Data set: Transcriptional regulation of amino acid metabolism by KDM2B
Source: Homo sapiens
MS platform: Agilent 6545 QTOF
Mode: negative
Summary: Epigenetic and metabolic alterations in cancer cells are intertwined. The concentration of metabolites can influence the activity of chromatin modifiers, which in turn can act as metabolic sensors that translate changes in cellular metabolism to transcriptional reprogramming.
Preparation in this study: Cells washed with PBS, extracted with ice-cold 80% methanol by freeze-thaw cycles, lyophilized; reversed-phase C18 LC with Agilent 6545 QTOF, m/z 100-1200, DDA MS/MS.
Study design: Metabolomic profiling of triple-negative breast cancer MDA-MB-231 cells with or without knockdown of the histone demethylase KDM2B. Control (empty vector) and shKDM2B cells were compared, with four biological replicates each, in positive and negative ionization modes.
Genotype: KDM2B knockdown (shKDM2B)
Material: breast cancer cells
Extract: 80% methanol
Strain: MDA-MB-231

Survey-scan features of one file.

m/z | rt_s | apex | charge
479.0334 | 786 | 1.5e5 | -
223.1337 | 786 | 1.4e5 | -
399.0257 | 786 | 1.4e5 | -
497.0244 | 787 | 1.8e5 | -
317.0030 | 787 | 1.1e5 | -
344.9972 | 787 | 1.1e5 | -
524.2446 | 787 | 7.0e4 | 1
357.1750 | 787 | 5.9e4 | -
245.0017 | 788 | 9.7e4 | -
363.0079 | 789 | 1.0e5 | -
141.9935 | 789 | 9.6e4 | -
334.9940 | 789 | 9.1e4 | -
553.0127 | 789 | 7.6e4 | -
224.9948 | 789 | 5.5e4 | -
451.0387 | 789 | 2.5e5 | -
374.9899 | 789 | 1.9e5 | -
515.0156 | 789 | 1.8e5 | -
403.0018 | 789 | 1.6e5 | -
481.0130 | 789 | 1.6e5 | -
421.0119 | 789 | 1.4e5 | -
338.9885 | 789 | 1.4e5 | -
439.0023 | 789 | 1.4e5 | -
253.0102 | 789 | 4.6e4 | -
599.0363 | 789 | 4.4e4 | -
633.0194 | 789 | 4.4e4 | -
473.0042 | 790 | 2.5e5 | -
417.0176 | 790 | 1.7e5 | -
477.0179 | 790 | 1.2e5 | -
577.0308 | 790 | 1.1e5 | -
465.0178 | 791 | 2.4e5 | -
437.2398 | 791 | 2.2e5 | 1
370.9946 | 791 | 1.7e5 | -
503.0156 | 791 | 1.4e5 | 1
485.0254 | 791 | 1.2e5 | -
458.9899 | 791 | 1.2e5 | -
545.0264 | 791 | 1.1e5 | -
367.0200 | 791 | 1.1e5 | 1
457.0308 | 791 | 1.1e5 | -
425.0063 | 791 | 1.0e5 | -
517.0311 | 791 | 8.9e4 | -
501.1883 | 791 | 8.6e4 | 1
488.2377 | 791 | 6.6e4 | -
587.0364 | 791 | 6.4e4 | -
310.9941 | 791 | 5.9e4 | -
215.0415 | 791 | 5.3e4 | -
615.0287 | 791 | 4.7e4 | -
605.0255 | 791 | 4.7e4 | -
242.9433 | 791 | 4.6e4 | -
1170.7536 | 791 | 4.4e4 | -
221.8511 | 791 | 4.4e4 | -
455.0147 | 791 | 3.5e5 | -
440.9987 | 791 | 2.8e5 | -
483.0079 | 791 | 2.1e5 | 1
323.0138 | 791 | 1.6e5 | -
513.0182 | 791 | 1.5e5 | -
406.9964 | 791 | 1.3e5 | -
559.0404 | 791 | 1.0e5 | -
591.0465 | 791 | 7.4e4 | -
472.2232 | 791 | 6.3e4 | -
337.0093 | 792 | 1.4e5 | -
173.0447 | 792 | 1.1e5 | -
359.2553 | 792 | 7.7e4 | -
581.0048 | 792 | 6.3e4 | -
255.1602 | 793 | 1.6e5 | 1
313.1483 | 793 | 8.3e4 | -
493.0492 | 794 | 9.5e4 | -
575.0159 | 794 | 6.8e4 | -
227.1646 | 794 | 5.1e4 | -
506.0145 | 794 | 4.7e4 | -
329.2337 | 794 | 4.5e4 | -
625.0327 | 794 | 4.4e4 | -
397.0110 | 794 | 1.3e5 | -
173.0269 | 794 | 1.1e5 | -
470.0326 | 794 | 4.7e4 | -
487.0199 | 795 | 3.5e5 | -
96.9682 | 795 | 3.3e5 | -
431.0324 | 795 | 1.4e5 | 1
285.1707 | 796 | 1.5e5 | 1
511.0398 | 796 | 1.3e5 | -
623.0562 | 796 | 5.3e4 | -
304.0523 | 796 | 2.6e5 | -
501.0371 | 796 | 2.0e5 | -
271.1915 | 796 | 9.1e4 | -
268.9854 | 796 | 7.3e4 | -
549.0193 | 796 | 6.6e4 | -
283.1914 | 796 | 5.7e4 | -
264.9904 | 798 | 1.7e5 | -
339.0065 | 798 | 8.8e4 | -
367.0191 | 799 | 8.5e4 | -
350.0520 | 799 | 7.6e4 | -
609.0394 | 799 | 7.5e4 | -
311.0129 | 799 | 5.1e4 | -
393.0630 | 799 | 2.3e5 | 1
331.0003 | 800 | 1.0e5 | -
348.0874 | 801 | 3.0e5 | -
481.0130 | 801 | 1.3e5 | -
285.2070 | 801 | 1.3e5 | 1
394.0933 | 801 | 8.4e4 | -
187.1330 | 802 | 3.0e5 | -
283.1011 | 802 | 2.2e5 | 1
